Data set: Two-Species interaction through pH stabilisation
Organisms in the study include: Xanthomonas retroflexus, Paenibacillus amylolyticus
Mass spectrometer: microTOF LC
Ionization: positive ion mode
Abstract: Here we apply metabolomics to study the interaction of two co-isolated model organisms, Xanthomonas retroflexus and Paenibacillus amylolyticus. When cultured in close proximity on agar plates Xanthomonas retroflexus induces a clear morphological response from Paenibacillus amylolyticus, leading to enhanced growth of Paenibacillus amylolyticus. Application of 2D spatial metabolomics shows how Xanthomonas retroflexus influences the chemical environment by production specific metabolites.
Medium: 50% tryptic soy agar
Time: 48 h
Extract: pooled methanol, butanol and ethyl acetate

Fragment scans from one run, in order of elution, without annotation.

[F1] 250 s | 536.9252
> 50 % at m/z 263.141,226.156.
15–50 % at m/z 129.105,217.136,169.135,240.137,245.131,120.082,326.172,389.197,197.130,264.144.
≤ 15 % at m/z 371.188,136.076.

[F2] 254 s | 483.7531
> 50 % at m/z 263.141,296.199,169.135,197.130.
15–50 % at m/z 360.193,310.142,395.266,409.209,381.214,264.143,292.130,140.072,297.201.
≤ 15 % at m/z 294.184.

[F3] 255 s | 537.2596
> 50 % at m/z 263.141,226.157.
15–50 % at m/z 217.136,129.104,169.135,245.133,389.197,240.136,264.147,136.077,326.175,120.081,197.130.
≤ 15 % at m/z 371.196.

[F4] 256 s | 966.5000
> 50 % at m/z 360.195.
15–50 % at m/z 263.142,508.279,409.210,361.197.
≤ 15 % at m/z 381.214,480.283,509.279,310.143,169.135,410.213,264.144.

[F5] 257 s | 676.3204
> 50 % at m/z 263.141.
15–50 % at m/z 226.157,264.146,217.135,376.170.
≤ 15 % at m/z 120.082,209.095,377.174,104.053,245.131,189.088,181.103,129.105,169.135.

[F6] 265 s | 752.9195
> 50 % at m/z 360.193,263.142.
15–50 % at m/z 361.197.
≤ 15 % at m/z 264.144,308.198,211.146,638.352,183.150,409.244,195.113,537.302,362.201,197.131.

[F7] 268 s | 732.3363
> 50 % at m/z 263.141.
15–50 % at m/z 226.156,264.142,217.135.
≤ 15 % at m/z 340.133,389.219,714.383,409.213,326.175,245.123,169.135,166.084,360.195,585.335.

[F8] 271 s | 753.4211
> 50 % at m/z 360.194,263.141.
15–50 % at m/z 361.197.
≤ 15 % at m/z 264.144,308.200,638.354,211.147,751.438.

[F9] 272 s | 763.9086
> 50 % at m/z 360.194,263.141.
15–50 % at m/z 361.197,707.398.
≤ 15 % at m/z 211.147,183.149,264.144,308.201,707.900,708.402,382.177,362.200,197.130,126.059.

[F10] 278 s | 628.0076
> 50 % at m/z 292.131,136.076,181.098.
15–50 % at m/z 231.173,169.134,421.176,258.104,197.128,275.106.
≤ 15 % at m/z 293.132,183.150,310.208,264.140,510.804.

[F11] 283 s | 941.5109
> 50 % at m/z 292.131,421.173.
15–50 % at m/z 136.075,231.172,211.146,441.309,169.134,181.099,197.129,324.231.
≤ 15 % at m/z 310.213,293.126,422.168,275.104.

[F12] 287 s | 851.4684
> 50 % at m/z 437.204,409.209,338.135,169.135.
15–50 % at m/z 231.172,441.307,211.146,550.286,183.150,438.204,324.230.
≤ 15 % at m/z 410.217,197.129,607.308.

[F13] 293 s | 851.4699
> 50 % at m/z 437.205,338.135,409.210,231.173,169.135.
15–50 % at m/z 441.307,550.290,438.208,211.146,183.150.
≤ 15 % at m/z 324.230,197.131,410.216,339.137.

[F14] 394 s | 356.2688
> 50 % at m/z 310.277.
15–50 % at m/z 142.086,311.276.
≤ 15 % at m/z 96.081,98.059,124.079.

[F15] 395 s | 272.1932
> 50 % at m/z 159.067,172.077.
15–50 % at m/z 160.074,173.082.

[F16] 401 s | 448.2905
> 50 % at m/z 402.300,234.115.
15–50 % at m/z 403.304.
≤ 15 % at m/z 216.106,262.112,107.050,235.117,188.107,135.070,136.077,280.116.

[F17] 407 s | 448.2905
> 50 % at m/z 402.299,234.113.
15–50 % at m/z 403.303,262.108,107.050.
≤ 15 % at m/z 135.069,216.104,188.109,280.118,235.123,404.299.

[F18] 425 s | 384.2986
> 50 % at m/z 338.308.
15–50 % at m/z 133.067,339.310,170.119.
≤ 15 % at m/z 152.107,198.114,124.114,105.071,223.077.

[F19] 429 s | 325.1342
> 50 % at m/z 195.082,167.087,223.077,178.079,205.070.
15–50 % at m/z 179.086,233.061,177.072,206.072,166.075,194.073,224.081,196.086.
≤ 15 % at m/z 168.088.

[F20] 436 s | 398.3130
> 50 % at m/z 352.323,184.135.
15–50 % at m/z 353.326.
≤ 15 % at m/z 138.127,212.129,185.140,128.071,166.125,156.068,98.060,144.067,354.330,110.059.

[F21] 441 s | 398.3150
> 50 % at m/z 352.323.
15–50 % at m/z 184.135,353.326.
≤ 15 % at m/z 138.129,166.124,128.071,156.065,230.141,98.061,212.130,144.067,185.139.

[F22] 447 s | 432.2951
> 50 % at m/z 386.308,218.120.
15–50 % at m/z 387.310,200.109,172.114.
≤ 15 % at m/z 246.115,219.123,264.125,201.112.

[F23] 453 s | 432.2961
> 50 % at m/z 386.307,218.120.
15–50 % at m/z 387.309.
≤ 15 % at m/z 200.110,172.113,246.114,219.123,388.314,264.124.

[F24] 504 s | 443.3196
> 50 % at m/z 340.325,283.267.
15–50 % at m/z 341.323,284.266,300.296.

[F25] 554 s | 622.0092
> 50 % at m/z 540.009,477.989.
15–50 % at m/z 558.023,393.973,475.996,455.986,289.946,331.955,415.976,541.010.
≤ 15 % at m/z 413.977,353.954.

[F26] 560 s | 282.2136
> 50 % at m/z 134.098.
15–50 % at m/z 211.138,210.128.
≤ 15 % at m/z 135.101,169.096,106.064.

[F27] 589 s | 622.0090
> 50 % at m/z 540.006.
15–50 % at m/z 393.974,477.985,475.990,558.016,331.954,413.976,351.961,415.967,455.991,289.952.
≤ 15 % at m/z 290.929,267.943,269.940.

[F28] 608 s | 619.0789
> 50 % at m/z 540.007,393.971,477.987.
15–50 % at m/z 475.996,558.017,413.975,415.970,455.988,329.956,541.000,289.942.

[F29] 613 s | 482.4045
> 50 % at m/z 436.414.
15–50 % at m/z 437.415,184.136.
≤ 15 % at m/z 138.130,212.127,128.073,438.416,98.059,230.139,368.357,166.125.

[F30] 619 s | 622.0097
> 50 % at m/z 540.008.
15–50 % at m/z 477.990,558.015,393.973,331.953,475.995,289.945,413.975,455.989,415.969.
≤ 15 % at m/z 541.013,269.941,457.985,351.965.
